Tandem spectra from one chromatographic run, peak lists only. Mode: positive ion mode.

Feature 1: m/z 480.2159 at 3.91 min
152.070 | 33
194.082 | 74
271.145 | 33
287.139 | 100
299.140 | 96
302.173 | 29
303.072 | 25
303.179 | 28
331.207 | 27
358.982 | 31

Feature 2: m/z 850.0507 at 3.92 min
216.972 | 15
217.130 | 16
299.926 | 18
327.655 | 15
543.973 | 24
699.349 | 15
755.382 | 13
808.000 | 100
808.989 | 17
850.054 | 32

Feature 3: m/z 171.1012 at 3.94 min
88.011 | 14
88.954 | 22
126.005 | 18
126.091 | 11
128.956 | 7
132.003 | 16
152.119 | 13
158.986 | 16
165.054 | 7
171.101 | 100

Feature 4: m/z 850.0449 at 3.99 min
182.046 | 11
226.999 | 12
236.966 | 12
257.946 | 12
267.100 | 12
431.956 | 13
488.135 | 12
785.038 | 12
808.004 | 100
850.041 | 18

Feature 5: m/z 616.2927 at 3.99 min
104.105 | 21
184.073 | 100
285.115 | 30
290.925 | 33
355.204 | 22
480.216 | 31
518.328 | 98
519.321 | 21
536.345 | 34
598.319 | 20

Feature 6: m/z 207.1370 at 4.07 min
125.986 | 9
133.073 | 10
149.020 | 10
149.046 | 9
152.078 | 9
159.032 | 9
180.011 | 9
189.020 | 12
192.101 | 9
207.139 | 100

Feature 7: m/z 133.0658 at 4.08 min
79.056 | 9
86.097 | 19
87.103 | 8
90.905 | 6
106.064 | 7
113.957 | 9
133.067 | 100

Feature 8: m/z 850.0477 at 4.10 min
153.103 | 14
297.935 | 18
308.133 | 14
344.097 | 16
478.961 | 13
513.099 | 14
675.993 | 19
808.000 | 100
809.008 | 21
850.050 | 36

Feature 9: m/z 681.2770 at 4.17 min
197.107 | 21
239.114 | 14
271.138 | 14
285.126 | 20
299.139 | 58
300.147 | 26
332.116 | 15
429.170 | 100
511.234 | 15
586.127 | 14

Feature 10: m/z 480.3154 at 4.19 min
131.066 | 15
302.172 | 43
309.135 | 15
338.919 | 15
382.345 | 100
383.348 | 40
400.357 | 52
466.305 | 19
478.189 | 15
480.318 | 90

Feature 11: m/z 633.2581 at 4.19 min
226.089 | 32
243.115 | 23
244.102 | 21
270.115 | 60
271.110 | 31
345.144 | 100
346.149 | 22
446.669 | 25
630.224 | 21
633.258 | 59

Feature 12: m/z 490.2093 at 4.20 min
163.079 | 23
169.064 | 74
229.086 | 50
230.086 | 27
245.873 | 17
267.126 | 18
311.055 | 18
314.178 | 100
315.179 | 30
465.021 | 17

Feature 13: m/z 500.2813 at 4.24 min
284.041 | 6
304.066 | 7
326.180 | 7
358.975 | 8
370.144 | 8
380.333 | 74
381.332 | 27
423.202 | 7
466.829 | 6
500.280 | 100

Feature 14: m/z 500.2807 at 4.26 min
303.987 | 22
304.146 | 21
356.895 | 26
380.329 | 74
381.260 | 25
395.854 | 21
435.024 | 21
497.282 | 23
498.496 | 22
500.283 | 100

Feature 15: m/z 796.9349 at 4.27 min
84.082 | 27
129.097 | 38
153.105 | 50
185.093 | 40
215.140 | 48
217.134 | 41
243.132 | 82
314.171 | 100
427.254 | 31
428.261 | 28

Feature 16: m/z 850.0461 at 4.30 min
241.949 | 16
245.937 | 15
339.953 | 16
452.949 | 15
478.202 | 18
621.521 | 18
641.215 | 14
808.002 | 100
808.297 | 17
808.997 | 19

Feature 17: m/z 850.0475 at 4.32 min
245.943 | 15
299.929 | 15
431.941 | 16
482.849 | 16
525.141 | 15
659.346 | 23
675.983 | 17
741.767 | 16
807.995 | 100
808.993 | 30

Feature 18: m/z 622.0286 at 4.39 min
184.077 | 7
289.944 | 4
290.929 | 5
331.962 | 3
352.958 | 4
393.976 | 5
413.979 | 5
477.949 | 4
539.999 | 10
622.029 | 100

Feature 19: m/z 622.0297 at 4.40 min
80.947 | 5
163.939 | 5
223.938 | 7
247.934 | 11
269.941 | 6
414.976 | 5
475.994 | 9
477.991 | 5
541.035 | 5
622.032 | 100

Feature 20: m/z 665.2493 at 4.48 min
160.075 | 26
188.070 | 65
233.093 | 49
269.093 | 30
287.139 | 22
315.138 | 69
316.137 | 30
333.107 | 100
444.117 | 21
528.211 | 23

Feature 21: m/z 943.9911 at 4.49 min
135.002 | 12
155.979 | 11
294.910 | 11
309.055 | 14
479.787 | 11
548.215 | 13
570.960 | 11
592.980 | 10
715.909 | 18
943.995 | 100

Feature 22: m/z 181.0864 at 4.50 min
95.047 | 6
135.119 | 9
139.966 | 10
141.042 | 6
153.059 | 10
157.977 | 6
159.974 | 19
163.081 | 11
168.052 | 6
181.085 | 100

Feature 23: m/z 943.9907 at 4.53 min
210.992 | 11
220.113 | 11
275.167 | 8
441.983 | 8
451.186 | 8
477.113 | 9
618.437 | 10
624.990 | 8
808.638 | 9
943.988 | 100

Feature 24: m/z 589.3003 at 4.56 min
153.104 | 19
158.104 | 19
184.076 | 100
225.145 | 17
256.929 | 23
332.201 | 20
333.192 | 37
464.226 | 21
466.244 | 28
586.300 | 27

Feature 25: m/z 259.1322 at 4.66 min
82.024 | 67
128.983 | 63
131.007 | 92
141.127 | 69
147.978 | 73
159.077 | 65
179.042 | 94
200.134 | 71
223.053 | 100
239.046 | 63

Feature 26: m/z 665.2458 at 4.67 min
281.090 | 31
315.133 | 61
316.128 | 27
333.108 | 100
443.140 | 83
444.172 | 28
461.163 | 50
511.133 | 26
529.215 | 50
662.250 | 27

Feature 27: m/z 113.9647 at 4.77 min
86.060 | 8
90.948 | 8
99.990 | 7
110.977 | 10
113.965 | 100

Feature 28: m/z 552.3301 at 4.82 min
104.105 | 17
115.962 | 18
184.075 | 100
454.300 | 23
461.893 | 15
507.502 | 38
511.558 | 21
519.522 | 19
540.533 | 18
552.323 | 96

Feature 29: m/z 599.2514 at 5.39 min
115.086 | 24
124.118 | 21
168.938 | 21
184.072 | 27
252.279 | 23
257.135 | 23
297.117 | 47
524.238 | 21
584.332 | 21
599.249 | 100

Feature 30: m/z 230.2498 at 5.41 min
115.966 | 10
123.119 | 14
148.090 | 10
149.942 | 11
171.100 | 9
186.992 | 9
187.030 | 10
209.141 | 10
225.028 | 11
230.246 | 100

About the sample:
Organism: Homo sapiens
Acquired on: maXis 4G
Preparation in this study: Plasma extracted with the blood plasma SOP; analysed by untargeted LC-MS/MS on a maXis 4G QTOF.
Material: blood plasma
Clinical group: healthy
Project: Nobel twin study blood plasma
Repository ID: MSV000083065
